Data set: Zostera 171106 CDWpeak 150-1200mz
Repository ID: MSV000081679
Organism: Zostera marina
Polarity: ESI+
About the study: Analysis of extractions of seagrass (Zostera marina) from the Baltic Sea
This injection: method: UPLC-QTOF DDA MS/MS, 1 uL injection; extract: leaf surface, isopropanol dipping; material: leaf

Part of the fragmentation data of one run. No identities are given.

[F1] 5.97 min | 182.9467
```
156.059 | 100
168.959 | 96
153.089 | 93
155.088 | 93
```

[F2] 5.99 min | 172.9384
```
158.002 | 100
159.108 | 18
157.099 | 12
149.965 | 6
156.966 | 6
156.022 | 5
170.838 | 4
150.991 | 4
153.053 | 4
```

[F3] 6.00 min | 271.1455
```
199.952 | 100
231.019 | 81
189.971 | 75
254.245 | 71
230.249 | 69
200.873 | 64
191.967 | 63
215.144 | 53
187.985 | 50
229.164 | 44
213.887 | 40
228.865 | 37
231.138 | 36
190.948 | 34
234.183 | 33
```

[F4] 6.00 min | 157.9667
```
155.081 | 100
156.085 | 58
```

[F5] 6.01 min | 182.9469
```
151.073 | 100
154.939 | 55
165.058 | 42
166.960 | 39
181.007 | 36
167.950 | 35
```

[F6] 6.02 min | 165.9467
```
155.976 | 100
```

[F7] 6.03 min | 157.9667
```
158.097 | 100
158.153 | 58
158.003 | 31
157.105 | 4
157.082 | 2
157.092 | 2
157.062 | 1
157.005 | 1
157.071 | 1
157.950 | 1
158.118 | 1
158.191 | 1
```

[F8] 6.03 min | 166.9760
```
155.975 | 100
155.968 | 28
151.033 | 19
156.973 | 13
149.990 | 12
149.984 | 9
```

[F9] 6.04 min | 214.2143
```
172.977 | 100
172.956 | 58
174.957 | 35
176.956 | 10
173.979 | 6
173.072 | 5
171.985 | 5
155.010 | 3
171.967 | 3
158.020 | 3
153.044 | 3
173.959 | 3
154.965 | 3
175.953 | 2
177.163 | 2
158.960 | 2
```

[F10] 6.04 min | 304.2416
```
268.267 | 100
286.277 | 93
256.261 | 59
217.862 | 42
184.889 | 33
159.118 | 22
184.051 | 21
257.266 | 20
269.265 | 19
265.171 | 19
195.098 | 17
262.859 | 14
264.065 | 13
287.265 | 13
216.866 | 12
223.969 | 12
289.191 | 11
267.065 | 10
```

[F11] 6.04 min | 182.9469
```
167.147 | 100
169.011 | 90
170.095 | 87
```

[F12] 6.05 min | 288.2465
```
250.180 | 100
288.251 | 95
250.189 | 94
269.140 | 55
208.914 | 48
251.031 | 48
246.936 | 46
251.014 | 45
247.194 | 43
206.916 | 42
205.002 | 41
206.945 | 40
251.064 | 36
257.117 | 34
207.008 | 32
273.179 | 31
273.102 | 31
245.109 | 28
```

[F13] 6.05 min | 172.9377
```
158.002 | 100
159.111 | 10
157.979 | 5
159.015 | 5
170.043 | 5
158.097 | 5
159.002 | 5
158.966 | 4
157.972 | 4
```

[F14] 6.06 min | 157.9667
```
158.096 | 100
158.153 | 54
158.003 | 41
157.107 | 5
158.059 | 3
157.086 | 2
157.044 | 1
156.992 | 1
158.120 | 1
158.037 | 1
158.071 | 1
```

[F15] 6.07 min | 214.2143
```
172.977 | 100
172.959 | 47
174.956 | 26
176.951 | 12
173.960 | 11
173.977 | 9
173.985 | 5
177.160 | 3
176.999 | 3
175.955 | 2
```

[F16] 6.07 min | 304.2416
```
256.265 | 100
264.068 | 39
257.265 | 33
172.863 | 31
223.906 | 27
217.857 | 23
184.890 | 19
286.275 | 19
268.268 | 17
263.877 | 16
264.083 | 16
225.910 | 15
180.875 | 14
226.043 | 14
263.153 | 14
256.250 | 14
244.151 | 14
225.920 | 13
```

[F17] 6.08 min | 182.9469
```
152.105 | 100
167.982 | 83
166.127 | 78
180.232 | 78
```

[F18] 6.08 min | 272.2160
```
256.263 | 100
230.251 | 31
257.267 | 26
234.210 | 21
254.254 | 19
191.959 | 17
189.971 | 16
```

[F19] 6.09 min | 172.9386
```
158.009 | 100
158.001 | 94
158.121 | 21
159.106 | 20
158.964 | 18
155.089 | 13
158.091 | 10
158.099 | 9
156.141 | 9
159.006 | 9
155.970 | 8
171.058 | 8
```

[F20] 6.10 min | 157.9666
```
155.146 | 100
```

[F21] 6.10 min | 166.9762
```
155.975 | 100
155.969 | 65
149.989 | 36
153.974 | 21
```

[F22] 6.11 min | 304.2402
```
256.263 | 100
184.885 | 79
172.867 | 76
217.864 | 66
184.893 | 46
264.193 | 37
263.860 | 36
191.129 | 34
262.855 | 32
268.266 | 31
287.270 | 29
233.135 | 28
265.930 | 28
257.275 | 26
290.176 | 24
221.010 | 24
247.067 | 24
155.165 | 22
```

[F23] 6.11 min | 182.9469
```
151.074 | 100
167.014 | 83
156.089 | 50
154.095 | 43
159.115 | 40
165.056 | 39
158.963 | 35
```

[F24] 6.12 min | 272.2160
```
230.247 | 100
191.968 | 86
185.015 | 65
256.266 | 63
156.981 | 61
231.254 | 61
189.966 | 59
193.910 | 57
190.940 | 53
191.977 | 50
234.143 | 44
230.996 | 43
238.254 | 42
190.954 | 39
193.935 | 39
189.049 | 38
203.942 | 38
213.162 | 38
```

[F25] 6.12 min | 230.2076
```
190.990 | 100
188.045 | 92
175.061 | 87
189.933 | 87
185.138 | 81
215.087 | 79
190.009 | 58
212.236 | 56
190.920 | 56
188.972 | 52
183.008 | 51
```

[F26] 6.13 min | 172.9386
```
158.001 | 100
155.081 | 26
159.103 | 17
157.990 | 16
158.100 | 15
155.050 | 14
158.963 | 11
156.952 | 8
157.098 | 8
158.954 | 8
```

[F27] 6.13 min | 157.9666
```
151.112 | 100
155.113 | 95
```

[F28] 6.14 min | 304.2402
```
184.888 | 100
224.127 | 86
184.877 | 65
217.858 | 62
252.125 | 56
262.861 | 53
265.081 | 52
225.910 | 45
265.033 | 45
189.921 | 43
223.917 | 43
168.067 | 39
206.120 | 39
172.853 | 39
275.119 | 38
290.169 | 36
174.881 | 35
263.859 | 33
```

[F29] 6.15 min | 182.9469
```
164.153 | 100
151.080 | 73
169.021 | 71
153.962 | 56
180.101 | 56
150.977 | 54
179.985 | 54
153.004 | 48
166.987 | 46
```

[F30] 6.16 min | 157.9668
```
149.989 | 100
```

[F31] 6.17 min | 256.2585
```
195.142 | 100
217.002 | 61
217.011 | 49
213.131 | 48
195.132 | 46
215.014 | 38
215.005 | 36
215.148 | 36
181.951 | 35
217.898 | 34
198.122 | 32
214.155 | 32
222.120 | 32
199.993 | 31
177.950 | 30
207.027 | 29
155.989 | 29
159.020 | 29
```

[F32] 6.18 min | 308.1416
```
184.887 | 100
225.912 | 74
206.116 | 70
249.075 | 68
250.904 | 59
229.101 | 51
270.881 | 51
224.127 | 50
196.987 | 45
227.867 | 42
274.182 | 41
258.904 | 41
294.286 | 38
180.019 | 38
243.054 | 37
209.084 | 36
269.078 | 36
163.111 | 36
```

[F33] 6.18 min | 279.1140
```
241.886 | 100
238.977 | 75
201.045 | 71
195.910 | 63
200.003 | 55
240.977 | 51
200.862 | 31
195.916 | 23
236.173 | 21
```

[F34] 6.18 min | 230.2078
```
188.052 | 100
216.048 | 46
190.984 | 45
196.956 | 38
189.010 | 36
189.976 | 36
227.758 | 31
151.004 | 30
188.034 | 29
150.932 | 24
190.995 | 22
185.022 | 21
190.946 | 18
193.077 | 18
212.223 | 18
170.936 | 16
187.916 | 16
215.114 | 15
```

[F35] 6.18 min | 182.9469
```
164.026 | 100
158.897 | 89
154.973 | 78
153.029 | 63
```

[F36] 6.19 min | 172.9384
```
158.001 | 100
149.994 | 18
157.106 | 16
154.006 | 11
158.095 | 11
169.016 | 8
168.880 | 8
155.978 | 7
159.108 | 7
```

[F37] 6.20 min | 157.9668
```
156.089 | 100
```

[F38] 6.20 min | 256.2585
```
217.003 | 100
203.111 | 56
216.115 | 23
174.143 | 18
203.121 | 18
174.982 | 17
218.939 | 16
218.995 | 16
217.167 | 15
201.066 | 14
231.176 | 14
155.004 | 13
216.031 | 13
219.051 | 13
214.156 | 13
212.208 | 12
213.076 | 12
```

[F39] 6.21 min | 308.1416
```
225.914 | 100
184.890 | 93
234.101 | 73
184.881 | 65
270.076 | 51
268.032 | 43
271.123 | 41
265.037 | 38
220.857 | 37
225.054 | 36
227.920 | 35
233.191 | 33
223.119 | 29
291.203 | 25
199.113 | 23
249.092 | 22
261.200 | 22
174.017 | 21
```

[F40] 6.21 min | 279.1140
```
236.173 | 100
235.171 | 14
241.887 | 10
237.176 | 8
238.975 | 7
201.045 | 5
200.000 | 5
239.147 | 3
239.092 | 3
240.977 | 3
177.127 | 3
218.949 | 3
236.938 | 3
239.895 | 3
201.054 | 2
```

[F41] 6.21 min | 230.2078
```
193.008 | 100
189.936 | 23
192.991 | 20
193.135 | 20
189.010 | 18
191.132 | 17
193.072 | 15
155.032 | 14
217.155 | 14
217.169 | 14
192.194 | 13
193.108 | 13
190.933 | 12
191.975 | 12
174.118 | 11
189.973 | 11
173.132 | 11
168.089 | 11
```

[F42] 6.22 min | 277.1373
```
235.170 | 100
236.175 | 12
```

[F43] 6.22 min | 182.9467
```
153.017 | 100
155.085 | 73
```

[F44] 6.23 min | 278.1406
```
235.169 | 100
236.173 | 15
195.913 | 7
201.045 | 2
240.977 | 2
```

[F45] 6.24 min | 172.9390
```
157.999 | 100
158.009 | 32
156.095 | 25
149.969 | 10
159.118 | 10
170.860 | 10
154.049 | 8
152.061 | 7
158.095 | 7
154.998 | 6
```

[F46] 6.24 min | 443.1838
```
323.265 | 100
398.252 | 58
331.979 | 47
301.138 | 46
361.198 | 44
362.165 | 44
282.141 | 41
406.082 | 41
321.088 | 39
363.059 | 39
416.211 | 38
429.683 | 38
211.123 | 37
323.089 | 36
415.204 | 36
319.812 | 33
321.827 | 33
302.928 | 32
```

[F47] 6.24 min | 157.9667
```
151.978 | 100
156.137 | 81
```

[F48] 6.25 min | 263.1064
```
184.028 | 100
223.903 | 47
192.950 | 45
223.174 | 39
184.894 | 36
180.975 | 34
243.064 | 23
202.922 | 22
184.883 | 20
244.110 | 20
165.903 | 20
217.115 | 18
224.162 | 18
244.168 | 18
184.156 | 18
151.926 | 17
183.886 | 16
225.111 | 16
```

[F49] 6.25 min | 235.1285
```
194.958 | 100
154.966 | 94
155.972 | 71
194.950 | 30
193.928 | 19
195.997 | 14
197.002 | 14
193.010 | 10
195.904 | 9
235.132 | 9
195.956 | 9
196.954 | 9
187.099 | 8
156.982 | 8
194.060 | 8
193.937 | 7
165.120 | 6
220.130 | 6
```

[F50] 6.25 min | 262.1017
```
184.028 | 100
223.903 | 29
241.090 | 26
224.038 | 25
174.020 | 25
221.118 | 24
178.958 | 23
262.102 | 22
222.952 | 21
223.918 | 18
223.127 | 17
183.050 | 15
221.164 | 15
191.174 | 14
191.998 | 12
162.993 | 11
225.198 | 11
176.149 | 11
```

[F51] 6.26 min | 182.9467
```
151.071 | 100
167.014 | 94
150.964 | 54
175.036 | 42
178.997 | 36
167.149 | 35
152.084 | 31
```

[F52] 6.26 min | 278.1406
```
235.172 | 100
195.908 | 68
195.917 | 63
208.158 | 47
236.177 | 32
238.985 | 28
201.045 | 28
235.160 | 26
238.974 | 23
209.159 | 22
240.974 | 22
240.036 | 16
199.997 | 16
239.141 | 15
238.171 | 14
239.151 | 14
198.927 | 12
194.953 | 12
```

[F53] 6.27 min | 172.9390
```
158.009 | 100
158.000 | 85
154.033 | 22
159.006 | 16
160.113 | 10
156.036 | 10
150.978 | 7
```

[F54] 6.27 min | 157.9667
```
155.098 | 100
154.968 | 95
```

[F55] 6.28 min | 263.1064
```
184.025 | 100
223.907 | 79
223.171 | 28
222.958 | 24
166.901 | 19
184.036 | 18
217.032 | 17
219.183 | 16
222.950 | 15
180.982 | 15
211.932 | 14
245.144 | 14
165.165 | 14
185.033 | 14
223.210 | 13
207.992 | 13
223.054 | 13
246.111 | 12
```

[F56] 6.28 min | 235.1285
```
194.954 | 100
154.967 | 80
155.969 | 65
155.976 | 54
196.005 | 27
194.999 | 23
195.008 | 14
197.000 | 12
195.992 | 11
179.102 | 10
196.991 | 10
197.168 | 8
194.002 | 8
193.929 | 8
220.135 | 8
197.963 | 7
193.984 | 7
195.963 | 6
```

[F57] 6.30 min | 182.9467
```
165.165 | 100
178.991 | 92
166.165 | 77
166.808 | 77
166.981 | 72
173.876 | 64
```

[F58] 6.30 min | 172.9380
```
158.002 | 100
158.964 | 11
155.086 | 5
159.100 | 5
```

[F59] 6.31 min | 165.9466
```
155.973 | 100
```

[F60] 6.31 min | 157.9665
```
158.096 | 100
158.003 | 39
158.155 | 33
157.100 | 6
158.128 | 3
157.088 | 2
158.074 | 2
158.060 | 2
157.010 | 1
158.180 | 1
156.987 | 1
```

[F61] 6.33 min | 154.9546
```
152.066 | 100
```

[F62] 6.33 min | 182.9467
```
151.071 | 100
155.085 | 82
165.079 | 70
165.071 | 56
165.984 | 52
167.066 | 49
178.126 | 49
```

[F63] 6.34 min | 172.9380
```
158.004 | 100
157.998 | 65
159.087 | 18
155.064 | 17
168.842 | 17
158.088 | 15
155.083 | 14
159.110 | 14
154.040 | 13
```

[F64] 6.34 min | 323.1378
```
285.104 | 100
241.885 | 44
283.110 | 12
284.060 | 12
243.876 | 11
286.108 | 11
243.888 | 11
252.210 | 10
285.164 | 10
264.959 | 8
282.218 | 8
241.947 | 8
243.026 | 8
195.143 | 8
241.861 | 8
182.127 | 7
284.193 | 7
201.043 | 7
```

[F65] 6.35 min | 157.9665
```
154.980 | 100
156.071 | 80
```

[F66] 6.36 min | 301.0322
```
282.282 | 100
219.067 | 90
217.860 | 80
282.271 | 77
258.894 | 71
262.856 | 69
174.878 | 66
284.296 | 50
263.078 | 46
282.060 | 46
241.125 | 33
287.279 | 33
200.870 | 31
219.854 | 31
223.171 | 31
260.862 | 30
189.099 | 29
217.873 | 29
```

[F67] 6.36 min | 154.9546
```
152.061 | 100
```

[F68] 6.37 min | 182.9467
```
151.069 | 100
165.087 | 66
165.099 | 51
158.960 | 40
168.019 | 38
153.075 | 31
153.825 | 31
```

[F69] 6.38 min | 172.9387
```
158.002 | 100
158.099 | 13
159.106 | 11
154.070 | 8
153.963 | 6
154.038 | 4
156.071 | 4
157.103 | 4
158.038 | 4
157.097 | 4
```

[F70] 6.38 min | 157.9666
```
158.096 | 100
158.154 | 42
158.002 | 36
157.083 | 6
157.101 | 2
157.061 | 1
```

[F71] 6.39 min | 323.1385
```
285.104 | 100
174.990 | 46
241.884 | 39
243.888 | 32
285.087 | 21
286.114 | 18
285.171 | 16
308.290 | 12
285.836 | 11
207.837 | 10
184.034 | 9
281.069 | 9
251.003 | 8
153.056 | 7
284.295 | 7
226.869 | 7
277.956 | 7
285.155 | 7
```

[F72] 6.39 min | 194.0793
```
155.974 | 100
154.967 | 66
154.991 | 32
151.978 | 31
152.981 | 16
153.963 | 14
156.968 | 12
156.996 | 12
153.955 | 11
153.034 | 9
156.977 | 8
153.944 | 8
154.003 | 8
151.970 | 8
178.987 | 7
151.946 | 7
153.974 | 7
153.017 | 6
```

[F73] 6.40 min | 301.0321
```
282.277 | 100
285.193 | 90
260.011 | 68
217.865 | 65
201.891 | 62
217.938 | 54
261.209 | 53
251.899 | 45
284.306 | 44
213.028 | 39
262.852 | 38
172.864 | 37
261.155 | 36
262.188 | 36
240.241 | 34
284.242 | 34
262.838 | 34
219.883 | 33
```

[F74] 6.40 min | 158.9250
```
157.087 | 100
```
